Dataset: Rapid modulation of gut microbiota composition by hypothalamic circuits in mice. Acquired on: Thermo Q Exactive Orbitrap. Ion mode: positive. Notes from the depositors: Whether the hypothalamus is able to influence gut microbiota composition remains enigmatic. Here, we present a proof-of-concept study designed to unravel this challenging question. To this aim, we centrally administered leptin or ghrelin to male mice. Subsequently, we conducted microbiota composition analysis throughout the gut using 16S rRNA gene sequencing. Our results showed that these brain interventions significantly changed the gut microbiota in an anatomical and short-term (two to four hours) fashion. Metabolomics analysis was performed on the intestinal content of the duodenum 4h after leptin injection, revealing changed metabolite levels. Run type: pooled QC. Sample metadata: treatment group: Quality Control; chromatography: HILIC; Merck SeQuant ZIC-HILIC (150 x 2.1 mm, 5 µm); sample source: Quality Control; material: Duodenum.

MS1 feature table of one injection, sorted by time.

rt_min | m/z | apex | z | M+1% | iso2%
7.96 | 300.2012 | 1.0e5 | - | - | -
7.96 | 155.1178 | 9.6e4 | - | - | -
7.96 | 179.0637 | 9.4e4 | - | - | -
7.96 | 172.1330 | 7.3e4 | - | - | -
7.96 | 93.0447 | 7.2e4 | - | - | -
7.96 | 112.0757 | 7.1e4 | - | - | -
7.96 | 97.0760 | 6.9e4 | - | - | -
7.96 | 772.5476 | 6.7e4 | - | - | -
7.96 | 425.3367 | 6.5e4 | - | - | -
7.96 | 89.0708 | 5.8e4 | - | - | -
7.96 | 476.3069 | 5.6e4 | - | - | -
7.96 | 80.0368 | 5.2e4 | - | - | -
7.96 | 75.0553 | 5.1e4 | - | - | -
8.01 | 512.3440 | 6.5e5 | - | - | -
8.01 | 155.0814 | 2.6e5 | - | - | -
8.01 | 433.2462 | 2.4e5 | - | - | -
8.01 | 445.3017 | 1.9e5 | - | - | -
8.01 | 83.0658 | 1.4e5 | - | - | -
8.01 | 120.1018 | 1.1e5 | - | - | -
8.06 | 104.0705 | 1.7e6 | - | - | -
8.06 | 130.1087 | 7.2e5 | - | - | -
8.06 | 792.5887 | 4.2e5 | 1 | 39 | -
8.06 | 408.2488 | 2.1e5 | - | - | -
8.12 | 413.2752 | 6.3e5 | - | - | -
8.12 | 794.6044 | 5.9e5 | 1 | 50 | -
8.12 | 346.2331 | 5.1e5 | - | - | -
8.12 | 544.3332 | 1.5e5 | - | - | -
8.12 | 224.0115 | 1.5e5 | - | - | -
8.12 | 473.2967 | 1.5e5 | - | - | -
8.12 | 820.6193 | 1.1e5 | - | - | -
8.12 | 83.0709 | 9.0e4 | - | - | -
8.12 | 131.0815 | 5.8e4 | - | - | -
8.18 | 387.2596 | 5.3e5 | - | - | -
8.23 | 768.5867 | 1.3e6 | 1 | 47 | -
8.23 | 217.1544 | 1.0e6 | - | - | -
8.23 | 263.1386 | 6.8e5 | - | - | -
8.23 | 83.0402 | 4.0e5 | - | - | -
8.23 | 526.3129 | 3.6e5 | - | - | -
8.23 | 796.6184 | 2.5e5 | - | - | -
8.23 | 798.5942 | 1.5e5 | - | - | -
8.23 | 140.0814 | 1.2e5 | - | - | -
8.23 | 443.2860 | 1.0e5 | - | - | -
8.23 | 840.6409 | 8.8e4 | - | - | -
8.29 | 772.5837 | 1.2e6 | 1 | 41 | -
8.29 | 399.2593 | 5.2e5 | 1 | 22 | -
8.34 | 207.1126 | 1.5e6 | - | - | -
8.34 | 167.0834 | 7.5e5 | - | - | -
8.34 | 800.6146 | 5.1e5 | 1 | 48 | -
8.34 | 184.0724 | 1.5e5 | - | - | -
8.34 | 184.0647 | 1.1e5 | - | - | -
8.40 | 215.1384 | 9.7e5 | - | - | -
8.45 | 336.1905 | 5.3e5 | - | - | -
8.45 | 290.1588 | 2.9e5 | - | - | -
8.50 | 780.3162 | 1.7e5 | - | - | -
8.50 | 84.0661 | 1.4e5 | - | - | -
8.56 | 263.1383 | 1.1e6 | 1 | 22 | -
8.56 | 359.2283 | 7.7e5 | - | - | -
8.56 | 138.1219 | 7.2e5 | - | - | -
8.56 | 429.2695 | 5.0e5 | - | - | -
8.56 | 240.1088 | 3.5e5 | - | - | -
8.56 | 417.2342 | 3.4e5 | - | - | -
8.56 | 75.0310 | 3.2e5 | - | - | -
8.56 | 463.2547 | 3.1e5 | - | - | -
8.56 | 530.2967 | 2.6e5 | - | - | -
8.56 | 195.0875 | 1.8e5 | - | - | -
8.61 | 104.1345 | 1.6e6 | 1 | 13 | -
8.61 | 288.1911 | 1.5e6 | - | - | -
8.61 | 134.0810 | 1.4e6 | - | - | -
8.61 | 110.0199 | 1.2e6 | - | - | -
8.61 | 132.1413 | 9.9e5 | - | - | -
8.61 | 115.0631 | 8.1e5 | - | - | -
8.61 | 79.0291 | 7.5e5 | - | - | -
8.61 | 385.2435 | 7.1e5 | - | - | -
8.61 | 320.1632 | 4.4e5 | - | - | -
8.61 | 104.0978 | 3.9e5 | - | - | -
8.61 | 360.2126 | 3.6e5 | - | - | -
8.61 | 417.2700 | 2.8e5 | - | - | -
8.61 | 76.0757 | 2.8e5 | - | - | -
8.61 | 533.3252 | 2.7e5 | - | - | -
8.61 | 104.0929 | 2.6e5 | - | - | -
8.61 | 85.0841 | 1.7e5 | - | - | -
8.61 | 174.1123 | 1.6e5 | - | - | -
8.66 | 144.9820 | 1.5e6 | - | - | -
8.66 | 118.0650 | 1.4e6 | - | - | -
8.66 | 182.9849 | 1.3e6 | - | - | -
8.66 | 74.0964 | 1.3e6 | - | - | -
8.66 | 811.6679 | 1.3e6 | 1 | 54 | -
8.66 | 146.9802 | 6.8e5 | - | - | -
8.66 | 360.1910 | 6.7e5 | - | - | -
8.66 | 72.0808 | 6.5e5 | - | - | -
8.66 | 112.0505 | 6.1e5 | - | - | -
8.66 | 122.0963 | 5.8e5 | - | - | -
8.66 | 67.0418 | 5.5e5 | - | - | -
8.66 | 60.0446 | 5.3e5 | - | - | -
8.66 | 94.0526 | 5.1e5 | - | - | -
8.66 | 88.1120 | 4.3e5 | - | - | -
8.66 | 126.0661 | 3.8e5 | - | - | -
8.66 | 116.1070 | 3.6e5 | - | - | -
8.66 | 326.2066 | 3.2e5 | - | - | -
8.66 | 105.0422 | 2.9e5 | - | - | -
8.66 | 79.9897 | 2.5e5 | - | - | -
8.66 | 70.0652 | 2.1e5 | - | - | -
8.66 | 444.2811 | 2.0e5 | - | - | -
8.66 | 162.0581 | 1.7e5 | - | - | -
8.66 | 186.1124 | 1.5e5 | - | - | -
8.66 | 89.5066 | 8.9e4 | - | - | -
8.72 | 470.2968 | 1.6e6 | - | - | -
8.72 | 295.1649 | 6.1e5 | - | - | -
8.72 | 231.1701 | 5.6e5 | - | - | -
8.72 | 302.1494 | 5.4e5 | - | - | -
8.72 | 759.6355 | 4.7e5 | - | - | -
8.72 | 146.1238 | 3.5e5 | - | - | -
8.72 | 831.6945 | 3.5e5 | - | - | -
8.72 | 787.6647 | 3.2e5 | - | - | -
8.72 | 83.0568 | 2.7e5 | - | - | -
8.72 | 246.1332 | 1.3e5 | - | - | -
8.72 | 102.1277 | 1.2e5 | - | - | -
8.77 | 173.1284 | 1.6e6 | - | - | -
8.77 | 161.0919 | 1.5e6 | - | - | -
8.77 | 731.6056 | 1.3e6 | - | - | -
8.77 | 312.1913 | 1.1e6 | 1 | 15 | -
8.77 | 403.2546 | 1.1e6 | 1 | 22 | -
8.77 | 318.2020 | 9.5e5 | - | - | -
8.77 | 717.5893 | 8.9e5 | - | - | -
8.77 | 345.2127 | 8.2e5 | - | - | -
8.77 | 300.1914 | 6.4e5 | 1 | 22 | -
8.77 | 141.1234 | 4.7e5 | - | - | -
8.77 | 147.1145 | 3.0e5 | - | - | -
8.77 | 130.5333 | 7.9e4 | - | - | -
8.77 | 85.0607 | 7.6e4 | - | - | -
8.83 | 442.2654 | 5.2e5 | - | - | -
8.83 | 150.0774 | 5.2e5 | - | - | -
8.83 | 184.0723 | 4.6e5 | - | - | -
8.83 | 235.1108 | 4.3e5 | - | - | -
8.83 | 719.5690 | 4.0e5 | - | - | -
8.83 | 415.2545 | 4.0e5 | - | - | -
8.83 | 184.0644 | 2.3e5 | - | - | -
8.83 | 359.1033 | 2.2e5 | - | - | -
8.83 | 330.2020 | 2.1e5 | - | - | -
8.83 | 324.2893 | 1.3e5 | - | - | -
8.88 | 132.0808 | 7.0e5 | - | - | -
8.88 | 130.1086 | 6.2e5 | - | - | -
8.88 | 132.1381 | 3.0e5 | - | - | -
8.88 | 560.3080 | 2.6e5 | - | - | -
8.88 | 69.0448 | 1.1e5 | - | - | -
8.88 | 192.1019 | 1.0e5 | - | - | -
8.88 | 348.2896 | 6.3e4 | - | - | -
8.93 | 131.0896 | 1.7e6 | - | - | -
8.93 | 84.0807 | 1.4e6 | - | - | -
8.93 | 480.3445 | 1.2e6 | 1 | 28 | -
8.93 | 417.2339 | 3.8e5 | - | - | -
8.93 | 114.0550 | 2.8e5 | - | - | -
8.93 | 391.2007 | 2.0e5 | - | - | -
8.93 | 112.0756 | 1.8e5 | - | - | -
8.99 | 550.3863 | 7.4e5 | - | - | -
8.99 | 223.1075 | 6.3e5 | - | - | -
8.99 | 176.1280 | 4.3e5 | - | - | -
8.99 | 134.1175 | 3.4e5 | - | - | -
8.99 | 275.1789 | 8.4e4 | - | - | -
9.04 | 120.1018 | 9.2e5 | - | - | -
9.04 | 630.3080 | 8.0e5 | - | - | -
9.04 | 433.2655 | 2.7e5 | - | - | -
9.04 | 83.0812 | 2.7e5 | - | - | -
9.04 | 171.1127 | 2.7e5 | - | - | -
9.04 | 659.3385 | 2.1e5 | 1 | 53 | -
9.04 | 377.1845 | 1.0e5 | - | - | -
9.04 | 372.3100 | 9.3e4 | - | - | -
9.04 | 423.2235 | 7.5e4 | - | - | -
9.10 | 102.0662 | 2.7e5 | - | - | -
9.10 | 87.0440 | 2.4e5 | - | - | -
9.10 | 512.3068 | 1.7e5 | - | - | -
9.10 | 85.0671 | 1.1e5 | - | - | -
9.10 | 82.0526 | 1.1e5 | - | - | -
9.10 | 175.1439 | 9.0e4 | - | - | -
9.10 | 181.0719 | 7.5e4 | - | - | -
9.10 | 167.0929 | 6.6e4 | - | - | -
9.10 | 409.3138 | 6.4e4 | - | - | -
9.10 | 167.0814 | 4.9e4 | - | - | -
9.15 | 482.3241 | 1.6e6 | - | - | -
9.15 | 172.0966 | 1.5e6 | - | - | -
9.15 | 158.0678 | 1.5e6 | - | - | -
9.15 | 155.0686 | 1.4e6 | - | - | -
9.15 | 141.1134 | 1.3e6 | - | - | -
9.15 | 114.0913 | 1.1e6 | - | - | -
9.15 | 104.0528 | 9.6e5 | - | - | -
9.15 | 150.0523 | 8.9e5 | - | - | -
9.15 | 267.1335 | 6.4e5 | - | - | -
9.15 | 102.0549 | 5.1e5 | - | - | -
9.15 | 147.0764 | 4.6e5 | - | - | -
9.15 | 134.0350 | 4.1e5 | - | - | -
9.15 | 135.0274 | 3.5e5 | - | - | -
9.15 | 184.1079 | 2.9e5 | - | - | -
9.15 | 83.0407 | 2.7e5 | - | - | -
9.15 | 110.5217 | 7.0e4 | - | - | -
9.15 | 68.0496 | 6.4e4 | - | - | -
9.20 | 145.1335 | 1.0e6 | - | - | -
9.20 | 179.0404 | 8.6e5 | - | - | -
9.20 | 177.0433 | 8.2e5 | - | - | -
9.20 | 274.1757 | 5.5e5 | - | - | -
9.20 | 60.0447 | 3.7e5 | - | - | -
